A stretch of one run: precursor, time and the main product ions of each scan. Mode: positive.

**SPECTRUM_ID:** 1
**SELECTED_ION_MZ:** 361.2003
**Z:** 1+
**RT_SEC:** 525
mass                Relative intensity
---------------------------------------
95.085              14
107.085             19
119.085             16
121.101             14
135.080             17
145.100             19
157.101             14
171.116             15
283.169             15
297.184             16
315.196             15
329.174             16
343.190             35
361.199             100

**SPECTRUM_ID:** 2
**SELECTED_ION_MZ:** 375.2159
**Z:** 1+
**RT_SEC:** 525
mass                Relative intensity
---------------------------------------
93.070              18
95.049              16
95.085              21
107.086             24
109.101             16
119.086             25
131.085             20
133.101             17
135.080             21
145.101             22
157.101             21
339.195             18
357.205             34
375.215             100

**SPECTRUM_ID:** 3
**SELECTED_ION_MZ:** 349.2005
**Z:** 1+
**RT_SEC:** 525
mass                Relative intensity
---------------------------------------
95.085              26
107.085             25
109.065             22
109.101             23
119.086             22
135.080             30
149.096             23
157.101             25
159.117             24
271.169             24
285.184             44
313.179             39
331.190             60
349.200             100

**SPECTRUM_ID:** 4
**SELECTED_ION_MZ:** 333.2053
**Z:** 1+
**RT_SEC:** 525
mass                Relative intensity
---------------------------------------
93.070              28
95.085              41
107.085             29
119.086             31
133.101             26
145.101             37
147.117             28
157.101             24
159.117             53
287.200             34
297.184             35
315.158             31
315.195             61
333.206             100

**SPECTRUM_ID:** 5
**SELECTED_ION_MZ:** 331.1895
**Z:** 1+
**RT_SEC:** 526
mass                Relative intensity
---------------------------------------
93.070              11
95.085              10
107.085             16
109.065             11
119.085             14
121.101             11
135.080             15
161.096             10
171.117             10
183.117             12
285.184             19
295.169             16
313.179             31
331.189             100

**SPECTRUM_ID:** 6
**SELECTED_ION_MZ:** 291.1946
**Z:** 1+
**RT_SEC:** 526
mass                Relative intensity
---------------------------------------
95.085              23
97.065              87
133.101             23
145.101             22
147.117             23
157.101             23
171.117             26
173.132             23
175.112             22
215.143             28
233.154             23
273.149             25
273.184             100
291.195             73

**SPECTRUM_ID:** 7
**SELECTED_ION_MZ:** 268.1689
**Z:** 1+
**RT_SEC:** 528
mass                Relative intensity
---------------------------------------
105.033             3
145.088             8
146.096             4
148.112             5
158.096             9
159.104             17
160.111             2
172.112             2
174.128             87
233.154             3
250.108             2
268.169             100

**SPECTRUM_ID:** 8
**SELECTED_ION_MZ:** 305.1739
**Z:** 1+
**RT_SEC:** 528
mass                Relative intensity
---------------------------------------
107.086             18
109.065             21
113.059             50
114.063             31
119.085             24
145.101             21
157.101             18
159.116             20
171.116             19
245.153             21
259.169             32
287.163             47
287.200             21
305.173             100

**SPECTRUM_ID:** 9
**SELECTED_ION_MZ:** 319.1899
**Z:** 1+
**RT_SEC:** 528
mass                Relative intensity
---------------------------------------
93.070              23
95.085              20
107.085             20
109.065             19
119.085             20
121.101             20
145.101             25
159.117             23
171.116             23
173.132             20
273.185             27
283.168             19
301.179             59
319.189             100

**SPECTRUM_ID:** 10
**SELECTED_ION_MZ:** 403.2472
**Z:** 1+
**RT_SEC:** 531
mass                Relative intensity
---------------------------------------
93.070              31
95.085              100
107.085             35
109.101             74
119.085             39
131.085             33
133.101             51
137.096             55
145.101             31
149.096             36
161.132             33
169.086             37
385.242             37
403.248             63

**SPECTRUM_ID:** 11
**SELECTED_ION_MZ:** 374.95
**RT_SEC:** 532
mass                Relative intensity
---------------------------------------
81.070              3
95.049              3
107.085             4
109.065             3
109.101             3
119.085             3
133.101             3
145.101             3
220.983             25
222.981             25
301.899             100
357.167             3
357.206             4
374.953             8

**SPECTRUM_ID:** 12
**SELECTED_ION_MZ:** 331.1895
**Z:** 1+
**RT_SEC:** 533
mass                Relative intensity
---------------------------------------
107.085             10
109.101             22
111.116             18
119.085             10
145.101             11
159.080             18
185.096             13
225.164             12
267.174             10
269.189             11
271.168             10
285.184             17
313.179             34
331.189             100

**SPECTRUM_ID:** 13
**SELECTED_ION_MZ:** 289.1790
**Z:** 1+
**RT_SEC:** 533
mass                Relative intensity
---------------------------------------
95.085              17
107.085             16
109.065             20
119.085             16
133.101             17
145.101             17
151.075             24
171.116             20
173.096             16
229.122             21
229.158             19
231.138             21
271.169             61
289.179             100

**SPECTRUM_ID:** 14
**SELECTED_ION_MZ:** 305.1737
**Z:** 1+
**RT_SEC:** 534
mass                Relative intensity
---------------------------------------
107.085             21
109.065             31
113.060             27
114.063             17
119.085             17
145.101             15
159.117             20
187.111             17
245.153             21
247.133             18
259.170             19
287.164             42
287.201             20
305.174             100

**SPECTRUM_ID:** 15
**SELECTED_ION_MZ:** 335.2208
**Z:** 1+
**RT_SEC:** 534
mass                Relative intensity
---------------------------------------
95.085              66
107.085             76
109.101             97
119.085             66
121.101             84
133.101             82
145.101             76
159.117             66
257.153             60
271.169             70
275.164             62
303.158             71
317.174             100
335.221             98

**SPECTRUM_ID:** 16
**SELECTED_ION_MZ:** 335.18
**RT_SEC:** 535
mass                Relative intensity
---------------------------------------
93.070              32
95.085              33
107.085             37
109.101             46
119.085             34
121.101             29
133.101             32
145.101             30
271.169             31
275.163             34
299.163             30
317.174             50
317.210             46
335.183             100

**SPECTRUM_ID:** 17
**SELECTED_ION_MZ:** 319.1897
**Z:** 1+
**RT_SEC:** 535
mass                Relative intensity
---------------------------------------
95.085              24
107.085             25
109.064             20
121.101             23
145.101             27
157.101             22
159.116             19
171.117             22
229.122             21
259.168             23
273.184             32
283.169             23
301.179             62
319.189             100

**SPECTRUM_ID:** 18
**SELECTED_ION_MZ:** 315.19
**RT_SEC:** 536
mass                Relative intensity
---------------------------------------
93.070              12
107.085             17
119.085             13
133.101             13
135.080             13
145.101             15
157.101             12
173.096             13
209.132             13
241.096             11
269.186             14
297.148             18
297.184             30
315.194             100

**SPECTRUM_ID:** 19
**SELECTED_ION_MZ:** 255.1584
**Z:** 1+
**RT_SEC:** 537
mass                Relative intensity
---------------------------------------
107.085             5
119.085             3
121.101             4
125.023             23
125.096             5
143.034             13
153.091             12
167.143             8
181.086             73
195.138             7
199.096             100
209.153             5
237.147             11
255.159             21

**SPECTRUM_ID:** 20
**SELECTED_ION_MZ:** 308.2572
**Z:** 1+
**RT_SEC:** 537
mass                Relative intensity
---------------------------------------
84.081              42
119.085             2
124.112             2
138.127             2
182.154             17
245.153             2
272.172             2
273.147             3
273.183             2
290.180             2
290.247             10
291.158             4
291.194             2
308.257             100

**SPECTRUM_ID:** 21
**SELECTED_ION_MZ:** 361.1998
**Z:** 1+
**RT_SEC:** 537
mass                Relative intensity
---------------------------------------
81.070              12
95.085              12
107.085             11
119.085             15
127.039             40
131.085             11
133.101             12
145.101             15
159.117             12
269.153             12
297.183             12
329.175             21
343.189             21
361.199             100

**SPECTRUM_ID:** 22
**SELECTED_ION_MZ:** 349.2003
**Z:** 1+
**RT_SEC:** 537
mass                Relative intensity
---------------------------------------
95.085              22
107.085             35
109.065             23
119.085             26
121.101             24
135.080             23
149.096             21
157.100             21
159.117             22
199.111             21
233.117             40
285.183             24
331.189             46
349.199             100

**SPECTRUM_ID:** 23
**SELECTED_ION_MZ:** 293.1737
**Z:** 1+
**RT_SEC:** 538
mass                Relative intensity
---------------------------------------
95.085              52
107.085             66
109.101             56
119.085             51
125.096             82
133.101             48
147.116             42
159.117             60
229.158             43
235.168             47
247.169             59
275.164             85
275.199             47
293.174             100

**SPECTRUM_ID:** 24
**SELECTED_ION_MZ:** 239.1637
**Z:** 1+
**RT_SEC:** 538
mass                Relative intensity
---------------------------------------
81.070              3
85.065              37
95.085              4
107.085             3
109.065             22
109.101             5
119.085             3
137.096             38
151.075             15
179.106             17
193.122             41
193.158             3
221.153             41
239.164             100

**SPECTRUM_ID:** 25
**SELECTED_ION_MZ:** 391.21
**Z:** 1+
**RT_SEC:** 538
mass                Relative intensity
---------------------------------------
95.085              12
105.070             10
107.086             16
109.065             10
109.101             11
119.085             11
123.080             9
131.085             12
133.101             13
145.101             11
149.023             100
149.096             11
157.101             10
391.209             56

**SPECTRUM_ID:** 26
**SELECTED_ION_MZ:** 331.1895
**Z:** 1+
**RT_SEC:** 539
mass                Relative intensity
---------------------------------------
93.070              8
107.085             10
109.101             7
119.085             10
145.101             8
169.101             7
183.117             8
225.163             8
267.174             9
271.169             10
285.184             15
295.168             9
313.179             26
331.188             100

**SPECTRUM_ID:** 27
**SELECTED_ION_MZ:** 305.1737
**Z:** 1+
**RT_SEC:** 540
mass                Relative intensity
---------------------------------------
93.070              16
107.085             16
109.065             17
113.059             16
119.085             14
151.075             18
157.101             14
159.117             15
179.070             19
245.154             18
259.169             24
269.153             16
287.164             35
305.174             100

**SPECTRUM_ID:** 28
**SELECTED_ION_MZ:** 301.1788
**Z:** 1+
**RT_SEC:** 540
mass                Relative intensity
---------------------------------------
95.085              7
107.085             6
119.085             8
157.101             6
171.116             6
183.116             7
197.132             10
199.112             8
237.164             16
240.232             6
255.175             8
265.158             11
283.168             47
301.179             100

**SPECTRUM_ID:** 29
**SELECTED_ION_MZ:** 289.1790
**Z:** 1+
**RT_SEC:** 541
mass                Relative intensity
---------------------------------------
95.085              14
119.085             19
145.101             15
151.075             20
159.117             15
169.101             13
171.116             18
173.096             17
187.111             19
229.159             19
243.174             18
253.158             13
271.169             72
289.179             100

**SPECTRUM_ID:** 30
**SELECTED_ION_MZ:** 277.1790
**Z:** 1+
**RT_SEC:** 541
mass                Relative intensity
---------------------------------------
107.085             7
157.101             6
159.117             6
171.116             7
175.112             5
179.106             13
199.111             6
203.106             6
217.122             9
231.138             15
235.169             100
259.131             11
259.170             9
277.179             98

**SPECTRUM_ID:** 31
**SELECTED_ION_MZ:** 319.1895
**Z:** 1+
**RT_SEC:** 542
mass                Relative intensity
---------------------------------------
95.085              19
105.070             19
107.086             26
119.085             25
121.101             21
133.101             22
145.101             20
149.096             28
159.117             27
255.174             20
273.184             30
283.168             21
301.179             54
319.189             100

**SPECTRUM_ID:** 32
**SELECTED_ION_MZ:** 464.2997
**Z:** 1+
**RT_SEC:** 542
mass                Relative intensity
---------------------------------------
81.070              9
93.070              9
98.096              68
119.085             14
121.101             10
123.080             5
147.117             5
159.117             5
210.149             11
397.241             5
428.279             10
429.222             8
446.289             38
464.301             100

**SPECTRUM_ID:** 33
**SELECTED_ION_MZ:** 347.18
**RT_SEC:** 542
mass                Relative intensity
---------------------------------------
93.070              20
105.070             20
107.085             25
119.085             24
121.101             20
133.101             19
135.080             21
145.101             22
159.117             22
283.169             21
301.179             27
329.174             39
329.211             21
347.183             100

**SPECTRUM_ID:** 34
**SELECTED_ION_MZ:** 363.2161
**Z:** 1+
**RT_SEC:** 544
mass                Relative intensity
---------------------------------------
81.070              16
105.070             14
107.085             16
109.065             14
109.101             14
119.085             20
121.101             15
123.080             14
133.101             18
145.101             13
171.116             15
331.190             14
345.205             19
363.215             100

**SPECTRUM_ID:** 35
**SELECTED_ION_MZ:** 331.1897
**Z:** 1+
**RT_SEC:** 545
mass                Relative intensity
---------------------------------------
83.049              12
105.070             13
107.085             16
119.086             14
133.101             11
145.101             13
157.101             12
171.116             29
267.174             15
271.169             28
285.184             25
295.168             14
313.179             39
331.189             100

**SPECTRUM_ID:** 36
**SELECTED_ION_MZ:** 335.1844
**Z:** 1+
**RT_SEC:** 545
mass                Relative intensity
---------------------------------------
93.070              50
95.085              55
107.086             63
119.085             54
121.101             47
133.101             44
145.101             43
159.116             50
299.200             46
300.166             55
317.174             84
317.211             62
318.176             53
335.183             100

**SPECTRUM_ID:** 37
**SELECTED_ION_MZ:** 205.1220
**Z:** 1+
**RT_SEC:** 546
mass                Relative intensity
---------------------------------------
105.070             20
117.070             10
119.085             23
121.101             16
131.085             22
145.101             35
147.080             11
159.117             80
161.096             11
163.075             12
163.111             25
177.128             16
187.111             34
205.122             100

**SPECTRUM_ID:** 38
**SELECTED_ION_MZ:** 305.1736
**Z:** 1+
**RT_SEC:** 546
mass                Relative intensity
---------------------------------------
81.070              16
107.085             27
109.064             26
125.096             24
153.091             17
159.117             16
163.075             64
195.101             18
241.159             16
245.153             21
259.169             25
287.164             62
287.199             18
305.173             100

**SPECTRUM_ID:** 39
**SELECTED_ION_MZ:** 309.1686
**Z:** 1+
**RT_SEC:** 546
mass                Relative intensity
---------------------------------------
107.085             4
109.101             6
119.085             4
133.101             4
161.096             5
207.101             6
231.137             6
235.095             4
245.153             10
249.111             11
277.141             12
291.158             78
291.193             6
309.169             100

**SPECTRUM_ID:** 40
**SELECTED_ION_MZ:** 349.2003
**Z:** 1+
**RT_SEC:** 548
mass                Relative intensity
---------------------------------------
105.070             34
107.085             58
109.065             33
109.101             36
119.085             54
133.101             36
145.101             35
157.101             40
159.117             47
185.095             42
285.184             36
313.178             47
331.189             68
349.199             100

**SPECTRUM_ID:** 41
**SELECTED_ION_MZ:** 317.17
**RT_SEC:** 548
mass                Relative intensity
---------------------------------------
105.070             13
107.085             16
119.085             13
133.101             14
159.116             14
161.096             11
197.132             14
240.109             23
257.153             16
271.169             23
281.152             11
299.163             24
299.199             16
317.173             100

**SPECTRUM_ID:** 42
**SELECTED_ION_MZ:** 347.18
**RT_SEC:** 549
mass                Relative intensity
---------------------------------------
93.070              20
95.085              21
107.085             25
145.101             22
147.117             20
157.101             20
159.117             23
171.116             21
283.169             20
301.179             22
311.162             23
329.174             33
329.210             20
347.183             100

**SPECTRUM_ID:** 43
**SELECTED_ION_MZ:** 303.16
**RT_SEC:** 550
mass                Relative intensity
---------------------------------------
95.085              22
107.085             28
109.065             27
119.085             23
121.101             21
133.101             19
145.101             27
159.117             26
171.116             23
201.127             21
243.137             34
285.148             42
285.184             52
303.157             100

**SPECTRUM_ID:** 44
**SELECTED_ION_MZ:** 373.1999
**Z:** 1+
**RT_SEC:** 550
mass                Relative intensity
---------------------------------------
105.070             14
109.065             23
125.060             22
131.086             15
133.101             13
145.101             17
157.101             13
159.117             22
187.112             13
253.158             24
309.184             15
327.195             21
355.188             14
373.198             100

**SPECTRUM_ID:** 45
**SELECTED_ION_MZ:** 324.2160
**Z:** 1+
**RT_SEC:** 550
mass                Relative intensity
---------------------------------------
95.085              6
97.065              11
109.065             6
113.096             21
151.075             8
151.111             2
155.106             100
163.112             2
173.096             2
205.122             6
231.138             9
233.153             2
249.148             8
307.189             4

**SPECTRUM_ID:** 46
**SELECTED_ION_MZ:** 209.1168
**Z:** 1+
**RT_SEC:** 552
mass                Relative intensity
---------------------------------------
83.049              13
84.960              6
97.065              7
107.049             7
109.028             9
111.044             27
125.060             19
135.044             6
149.096             6
153.054             28
163.111             13
181.122             29
191.106             23
209.117             100

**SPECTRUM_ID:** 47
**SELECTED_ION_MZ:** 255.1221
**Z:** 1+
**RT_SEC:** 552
mass                Relative intensity
---------------------------------------
107.085             3
109.101             5
111.044             9
121.101             4
125.059             3
153.054             15
181.049             4
181.122             6
191.106             8
191.179             5
209.117             100
219.174             4
237.112             31
237.184             7

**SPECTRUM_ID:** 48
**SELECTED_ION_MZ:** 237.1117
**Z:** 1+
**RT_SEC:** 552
mass                Relative intensity
---------------------------------------
83.049              5
111.044             23
121.101             3
125.059             7
135.044             3
149.096             3
153.054             22
163.111             6
181.049             6
181.122             11
191.106             19
209.117             100
219.101             3
237.111             11

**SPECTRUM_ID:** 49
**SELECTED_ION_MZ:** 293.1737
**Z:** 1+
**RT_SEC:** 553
mass                Relative intensity
---------------------------------------
111.044             8
125.060             4
153.054             16
163.039             5
181.049             28
181.122             5
191.106             23
195.101             6
209.117             75
219.101             11
237.112             100
265.179             5
275.199             9
293.173             8

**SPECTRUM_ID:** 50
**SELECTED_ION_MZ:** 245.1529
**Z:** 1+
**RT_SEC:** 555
mass                Relative intensity
---------------------------------------
117.070             22
143.085             24
145.101             63
157.101             39
159.117             33
161.096             23
171.117             21
173.096             49
185.132             22
199.148             37
201.163             39
203.106             25
227.143             33
245.153             100

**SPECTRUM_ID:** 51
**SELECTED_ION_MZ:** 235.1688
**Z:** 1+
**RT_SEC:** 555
mass                Relative intensity
---------------------------------------
81.070              3
105.070             3
107.085             6
109.064             5
109.101             8
119.085             4
123.117             3
125.096             39
137.096             96
151.111             77
161.096             3
175.111             4
179.106             100
235.168             15

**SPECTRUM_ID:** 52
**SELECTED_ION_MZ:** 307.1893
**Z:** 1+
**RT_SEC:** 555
mass                Relative intensity
---------------------------------------
95.085              15
107.085             19
109.065             16
109.101             16
119.085             16
121.101             14
133.101             18
145.101             15
175.111             14
243.174             16
261.184             23
271.169             22
289.179             41
307.189             100

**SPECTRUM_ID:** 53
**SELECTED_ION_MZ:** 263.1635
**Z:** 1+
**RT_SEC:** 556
mass                Relative intensity
---------------------------------------
105.070             38
107.085             38
119.085             48
133.101             39
145.101             52
147.116             39
157.101             36
159.116             41
161.096             37
203.106             33
203.143             44
217.158             45
245.153             62
263.164             100

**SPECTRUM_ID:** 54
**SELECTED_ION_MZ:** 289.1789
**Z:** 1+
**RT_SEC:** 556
mass                Relative intensity
---------------------------------------
109.064             18
119.085             16
133.101             15
145.101             19
151.075             38
159.117             19
171.116             18
173.096             15
187.111             16
229.158             22
231.137             18
243.174             21
271.168             46
289.179             100

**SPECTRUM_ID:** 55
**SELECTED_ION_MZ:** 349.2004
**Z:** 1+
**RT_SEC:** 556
mass                Relative intensity
---------------------------------------
95.085              35
107.085             68
109.101             35
119.085             41
123.080             34
159.116             33
189.127             58
271.169             34
285.184             39
289.179             33
303.194             46
313.179             38
331.189             60
349.199             100

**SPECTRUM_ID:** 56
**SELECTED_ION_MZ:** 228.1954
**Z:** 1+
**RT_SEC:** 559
mass                Relative intensity
---------------------------------------
81.070              39
83.085              34
93.070              13
95.085              100
97.101              25
109.101             65
119.085             16
133.101             23
147.116             13
151.148             12
175.148             70
193.158             32
211.169             11
228.196             13

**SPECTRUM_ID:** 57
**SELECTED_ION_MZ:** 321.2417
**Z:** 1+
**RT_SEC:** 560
mass                Relative intensity
---------------------------------------
81.070              79
95.085              62
105.070             52
107.085             62
109.101             56
119.085             50
133.101             68
145.101             63
159.116             59
173.132             52
185.132             62
285.184             62
303.158             55
303.194             100

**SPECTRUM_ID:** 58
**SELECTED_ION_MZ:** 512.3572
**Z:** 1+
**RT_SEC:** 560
mass                Relative intensity
---------------------------------------
81.070              5
95.085              7
107.086             5
109.101             5
119.086             5
149.133             6
159.117             6
205.121             9
223.133             6
241.143             7
266.211             23
476.337             6
494.347             67
512.359             100

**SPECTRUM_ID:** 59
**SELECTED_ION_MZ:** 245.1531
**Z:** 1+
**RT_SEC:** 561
mass                Relative intensity
---------------------------------------
117.070             22
143.085             28
145.101             65
157.101             44
159.117             36
161.096             23
171.116             27
173.096             47
185.096             22
185.132             20
199.148             34
201.163             43
227.142             36
245.153             100

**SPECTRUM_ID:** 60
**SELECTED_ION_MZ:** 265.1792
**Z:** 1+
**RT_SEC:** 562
mass                Relative intensity
---------------------------------------
95.085              13
107.085             13
119.085             15
135.080             13
145.101             18
159.117             18
187.111             12
189.127             13
201.164             15
205.122             17
219.174             33
229.158             25
247.169             51
265.180             100

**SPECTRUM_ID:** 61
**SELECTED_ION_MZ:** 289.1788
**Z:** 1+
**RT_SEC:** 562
mass                Relative intensity
---------------------------------------
109.065             16
145.101             19
149.060             26
151.075             25
159.117             19
171.117             32
183.117             18
187.112             20
189.127             19
229.158             38
231.138             18
243.174             23
271.169             63
289.179             100

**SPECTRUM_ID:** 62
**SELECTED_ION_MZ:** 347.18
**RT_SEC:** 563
mass                Relative intensity
---------------------------------------
93.070              24
95.085              21
105.070             19
107.086             24
119.086             25
133.101             21
135.080             18
145.101             25
159.117             18
283.131             23
315.157             18
329.176             22
329.208             22
347.183             100

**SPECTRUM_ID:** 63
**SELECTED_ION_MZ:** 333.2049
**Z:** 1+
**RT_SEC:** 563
mass                Relative intensity
---------------------------------------
81.070              18
93.070              17
107.085             18
109.101             21
119.085             18
121.101             19
133.101             23
157.101             19
159.117             20
171.117             20
287.200             25
297.184             22
315.195             47
333.206             100

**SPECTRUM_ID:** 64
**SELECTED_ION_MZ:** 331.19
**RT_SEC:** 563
mass                Relative intensity
---------------------------------------
95.085              14
98.984              13
105.070             16
107.085             16
119.086             17
145.101             14
159.117             13
161.096             12
171.117             13
271.169             18
285.184             23
295.168             14
313.179             41
331.189             100

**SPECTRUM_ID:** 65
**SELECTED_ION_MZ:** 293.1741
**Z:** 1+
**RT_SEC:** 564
mass                Relative intensity
---------------------------------------
95.085              27
107.085             34
109.101             51
121.101             28
133.101             37
159.117             26
173.133             28
233.153             34
247.168             30
261.147             35
265.179             55
275.164             39
275.200             31
293.174             100

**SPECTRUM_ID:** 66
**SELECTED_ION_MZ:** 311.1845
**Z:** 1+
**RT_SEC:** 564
mass                Relative intensity
---------------------------------------
93.070              3
95.085              3
107.085             3
109.101             4
111.044             5
153.054             9
181.049             4
181.122             4
191.106             6
209.117             100
237.112             84
255.122             16
266.182             12
293.174             7

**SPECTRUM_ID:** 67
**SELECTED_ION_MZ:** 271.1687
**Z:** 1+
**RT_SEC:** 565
mass                Relative intensity
---------------------------------------
83.049              17
85.065              16
95.085              16
157.101             18
159.116             21
169.101             16
171.117             30
183.117             21
187.111             17
211.148             21
213.127             26
229.158             32
253.159             20
271.169             100

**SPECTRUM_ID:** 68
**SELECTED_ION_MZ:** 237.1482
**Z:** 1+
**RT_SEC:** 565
mass                Relative intensity
---------------------------------------
119.085             22
121.101             36
131.085             21
133.101             40
141.054             67
149.132             21
159.117             54
161.132             47
173.132             73
177.127             58
191.143             35
205.122             52
219.138             95
237.148             100

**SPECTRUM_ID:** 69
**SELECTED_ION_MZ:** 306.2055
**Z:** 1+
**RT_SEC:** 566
mass                Relative intensity
---------------------------------------
84.081              17
95.049              13
105.070             11
114.091             9
119.085             11
126.091             18
131.085             9
133.101             12
147.080             9
156.102             19
161.096             17
187.112             16
211.148             17
229.158             100

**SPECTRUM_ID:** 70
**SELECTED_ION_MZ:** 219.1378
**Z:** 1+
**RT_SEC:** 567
mass                Relative intensity
---------------------------------------
131.085             4
145.101             5
151.075             3
159.081             4
159.117             15
173.096             3
173.132             5
177.091             12
187.111             9
190.098             7
191.143             7
201.127             4
204.114             12
219.138             100

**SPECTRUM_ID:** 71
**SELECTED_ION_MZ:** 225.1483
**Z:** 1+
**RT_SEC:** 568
mass                Relative intensity
---------------------------------------
99.044              17
107.085             29
109.101             14
119.085             16
121.101             19
123.080             28
125.096             17
137.096             12
147.117             25
149.096             17
165.127             24
189.127             16
207.138             100
225.147             30

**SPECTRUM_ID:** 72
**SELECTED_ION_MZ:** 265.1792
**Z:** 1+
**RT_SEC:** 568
mass                Relative intensity
---------------------------------------
107.085             9
119.085             8
121.101             9
131.085             8
145.101             27
159.117             21
173.132             9
191.106             19
201.163             26
205.122             12
219.138             10
219.174             14
247.169             100
265.180             32

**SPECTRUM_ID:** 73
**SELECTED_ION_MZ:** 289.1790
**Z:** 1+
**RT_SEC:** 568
mass                Relative intensity
---------------------------------------
109.065             18
133.101             14
137.096             18
145.101             15
151.075             100
161.096             14
171.117             29
175.075             58
187.112             15
229.158             15
231.138             71
243.173             14
271.169             42
289.179             94

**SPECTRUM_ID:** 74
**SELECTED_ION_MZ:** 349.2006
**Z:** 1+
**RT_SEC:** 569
mass                Relative intensity
---------------------------------------
81.070              28
93.070              24
95.085              25
105.070             23
107.085             38
109.101             24
119.085             30
121.101             24
131.085             22
145.101             27
149.096             29
285.184             24
331.190             43
349.199             100

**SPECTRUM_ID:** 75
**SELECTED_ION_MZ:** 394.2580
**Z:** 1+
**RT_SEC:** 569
mass                Relative intensity
---------------------------------------
97.101              27
121.101             36
124.076             23
131.085             22
133.101             23
147.117             28
149.096             35
149.132             25
191.143             24
237.148             29
299.200             34
317.210             100
353.172             20
376.249             50

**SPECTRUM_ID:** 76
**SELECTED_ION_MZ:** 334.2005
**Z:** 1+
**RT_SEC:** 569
mass                Relative intensity
---------------------------------------
105.070             11
107.085             6
119.086             8
143.034             6
175.148             8
185.132             16
243.174             6
253.159             6
271.169             19
281.154             6
293.173             7
299.163             18
316.195             8
317.174             100

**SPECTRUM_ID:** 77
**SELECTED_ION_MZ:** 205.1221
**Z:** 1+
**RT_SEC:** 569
mass                Relative intensity
---------------------------------------
91.054              4
105.070             9
117.070             6
119.085             8
131.085             36
132.093             5
144.093             7
145.101             6
149.096             9
159.117             72
161.132             6
177.127             8
187.111             11
205.122             100

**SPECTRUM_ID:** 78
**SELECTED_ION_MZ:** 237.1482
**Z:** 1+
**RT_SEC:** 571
mass                Relative intensity
---------------------------------------
105.070             14
107.085             16
119.085             21
121.101             18
131.085             23
133.101             17
159.117             83
161.132             89
177.127             24
187.111             17
191.143             27
205.122             90
219.138             100
237.147             31

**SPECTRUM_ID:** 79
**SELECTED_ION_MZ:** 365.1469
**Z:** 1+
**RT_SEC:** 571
mass                Relative intensity
---------------------------------------
81.070              8
93.070              8
95.085              12
107.085             10
109.065             8
109.101             8
119.085             10
121.101             10
133.101             10
135.080             8
157.101             8
159.117             10
324.157             12
365.145             100

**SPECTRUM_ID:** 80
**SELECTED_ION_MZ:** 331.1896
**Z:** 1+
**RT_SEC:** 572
mass                Relative intensity
---------------------------------------
93.070              15
107.085             15
109.101             14
119.085             17
133.101             15
145.101             14
147.117             15
151.075             14
171.116             15
197.132             14
271.169             15
285.184             23
313.179             37
331.189             100

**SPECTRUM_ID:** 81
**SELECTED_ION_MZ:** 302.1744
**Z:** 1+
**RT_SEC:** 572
mass                Relative intensity
---------------------------------------
94.065              3
107.085             9
125.096             9
135.080             5
153.091             99
163.112             6
165.127             7
181.122             31
191.106             5
204.138             4
209.117             20
228.138             13
284.164             35
302.174             100

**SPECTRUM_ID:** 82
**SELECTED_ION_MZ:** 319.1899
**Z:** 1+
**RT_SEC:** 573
mass                Relative intensity
---------------------------------------
81.070              25
93.070              24
95.085              27
107.085             40
109.101             31
119.086             26
121.101             35
133.101             24
145.101             24
273.184             27
287.164             25
301.179             61
301.215             27
319.189             100

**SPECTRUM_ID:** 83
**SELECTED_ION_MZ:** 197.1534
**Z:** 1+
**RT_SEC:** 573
mass                Relative intensity
---------------------------------------
81.070              24
83.086              21
95.085              75
99.080              13
107.085             15
109.101             17
123.080             81
133.101             11
135.117             15
137.132             48
141.091             100
155.143             42
179.107             32
197.153             58

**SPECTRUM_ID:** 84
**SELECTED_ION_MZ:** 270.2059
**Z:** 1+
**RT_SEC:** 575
mass                Relative intensity
---------------------------------------
81.070              15
83.086              100
97.101              12
104.070             8
139.148             45
167.143             3
270.206             4

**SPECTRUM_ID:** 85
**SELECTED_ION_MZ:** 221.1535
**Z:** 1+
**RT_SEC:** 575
mass                Relative intensity
---------------------------------------
105.070             3
119.085             5
133.101             6
145.101             4
147.080             3
147.117             20
151.075             3
161.096             3
161.132             13
171.117             3
175.112             2
189.127             12
203.143             2
221.153             100

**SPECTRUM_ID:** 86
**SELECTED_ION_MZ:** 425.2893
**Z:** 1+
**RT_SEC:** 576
mass                Relative intensity
---------------------------------------
81.070              11
83.049              9
93.070              10
95.049              32
107.085             8
109.065             9
109.101             100
121.101             9
123.117             9
135.117             8
151.112             8
155.070             32
159.117             11
193.158             12

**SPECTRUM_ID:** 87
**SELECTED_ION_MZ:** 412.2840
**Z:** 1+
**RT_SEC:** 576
mass                Relative intensity
---------------------------------------
81.070              37
93.070              43
95.085              30
96.081              54
107.085             31
112.075             100
119.085             53
121.101             33
145.101             30
147.116             31
157.101             32
204.102             36
269.189             29
394.275             48

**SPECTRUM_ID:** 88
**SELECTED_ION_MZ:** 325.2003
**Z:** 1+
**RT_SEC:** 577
mass                Relative intensity
---------------------------------------
111.044             5
111.080             5
149.096             3
153.054             9
163.111             2
181.049             15
181.122             3
191.106             14
209.117             65
219.101             7
237.112             100
265.179             5
269.137             8
293.174             15

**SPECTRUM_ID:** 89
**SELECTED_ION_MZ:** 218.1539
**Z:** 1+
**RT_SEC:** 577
mass                Relative intensity
---------------------------------------
92.049              3
106.065             5
118.065             4
120.044             100
130.065             5
144.081             3
148.112             3
156.080             3
158.096             11
164.107             3
171.104             7
172.112             3
200.143             40
218.154             68

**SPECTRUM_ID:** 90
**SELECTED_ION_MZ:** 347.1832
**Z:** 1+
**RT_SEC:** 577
mass                Relative intensity
---------------------------------------
93.070              8
95.085              7
105.070             6
107.085             9
109.101             7
119.085             7
121.101             6
133.101             7
159.117             7
291.120             6
315.157             7
329.174             11
329.211             8
347.183             100

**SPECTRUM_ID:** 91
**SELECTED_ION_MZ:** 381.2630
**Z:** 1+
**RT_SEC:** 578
mass                Relative intensity
---------------------------------------
79.054              24
81.070              83
91.054              40
93.070              21
95.085              47
105.070             61
107.085             23
119.085             51
121.101             32
145.043             21
147.117             100
171.062             20
210.185             28
381.260             63
